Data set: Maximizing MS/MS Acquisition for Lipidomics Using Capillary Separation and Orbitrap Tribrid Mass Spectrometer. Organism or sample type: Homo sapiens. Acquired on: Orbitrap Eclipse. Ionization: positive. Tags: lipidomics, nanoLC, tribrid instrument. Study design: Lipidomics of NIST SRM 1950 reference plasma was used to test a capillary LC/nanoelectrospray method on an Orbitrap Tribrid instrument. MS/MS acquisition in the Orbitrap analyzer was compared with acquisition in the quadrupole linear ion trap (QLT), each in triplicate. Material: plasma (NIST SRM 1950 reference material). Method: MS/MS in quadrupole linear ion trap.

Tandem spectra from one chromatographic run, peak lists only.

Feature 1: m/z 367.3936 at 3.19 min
- high, above 20% of base peak: 244.0020; 225.9081; 101.0800; 58.9910; 56.8960
- mid, 5-20%: 349.1600; 307.2680; 303.2010; 211.0221; 117.0840; 111.0360; 85.0221; 83.0620; 68.8911

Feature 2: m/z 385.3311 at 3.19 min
- high, above 20% of base peak: 299.0950; 239.1050; 225.1010; 221.0540
- mid, 5-20%: 312.9860; 295.1350; 244.0820; 227.0110; 166.9830; 159.9131; 149.0300; 99.0320; 91.0731; 73.0090

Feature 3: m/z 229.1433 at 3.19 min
- high, above 20% of base peak: 115.0610; 108.1031; 100.0650; 69.0200; 54.9611
- mid, 5-20%: 150.9391; 114.1110; 109.0891; 97.0880; 95.0430; 93.0640; 88.1000; 83.0220; 56.8960

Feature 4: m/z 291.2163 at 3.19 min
- high, above 20% of base peak: 273.0440; 255.2611; 196.9270; 120.9560; 109.1440; 104.9850; 95.0870; 59.0400; 56.9741
- mid, 5-20%: 245.1870; 203.0851; 179.2200; 162.9890; 80.9350

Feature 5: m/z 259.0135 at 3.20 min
- high, above 20% of base peak: 241.2121; 214.9970; 199.1070; 185.1031; 177.2120; 158.9450; 156.8401; 135.1180; 129.0510; 110.9740; 101.0300; 81.0161; 71.0290; 54.8960

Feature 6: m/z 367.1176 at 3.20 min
- high, above 20% of base peak: 349.0650; 243.9360; 226.0541; 58.8880; 57.0740
- mid, 5-20%: 262.0091; 256.9820; 244.9591; 201.1970; 167.1720; 111.0621; 84.9980; 81.0230; 69.0481

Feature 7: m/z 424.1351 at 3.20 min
- high, above 20% of base peak: 99.0170
- mid, 5-20%: 406.0440; 101.0700; 59.0910; 57.0250
- low, below 5%: 367.7200; 352.7670; 301.1520; 283.1580; 241.2710; 215.0351; 209.1651; 141.8540; 125.1550

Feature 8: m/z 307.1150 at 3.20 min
- high, above 20% of base peak: 307.1170; 213.0240; 120.9861
- mid, 5-20%: 289.0400; 271.1050; 261.0940; 162.8991; 159.0250; 148.9731; 113.0931; 99.0440; 95.0670; 90.9580; 59.0360

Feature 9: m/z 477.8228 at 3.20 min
- high, above 20% of base peak: 469.5180; 440.9501; 371.9411; 302.1830; 301.1931; 299.2830; 298.1080; 242.0681; 241.0580; 239.1451; 227.1081; 223.1600; 166.9751; 149.9740

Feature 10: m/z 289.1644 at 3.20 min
- high, above 20% of base peak: 271.1890; 229.0230; 98.9730
- mid, 5-20%: 227.0680; 215.2150; 191.1271; 187.1790; 173.1980; 162.9631; 157.1510; 125.1381; 121.0061; 56.9690; 55.0260

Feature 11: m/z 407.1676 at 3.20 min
- high, above 20% of base peak: 389.1901; 364.2160; 335.1080; 313.3370; 310.9150; 287.3390; 256.7751; 225.0241; 177.0630; 175.1380; 150.8260; 139.0400; 95.0930; 57.0400

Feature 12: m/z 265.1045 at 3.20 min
- high, above 20% of base peak: 219.1250; 186.9341; 162.9810; 148.9891; 135.1740; 121.1231; 119.1341; 109.0350; 107.0720; 95.0831; 81.0470; 68.9640; 58.9021; 57.0480
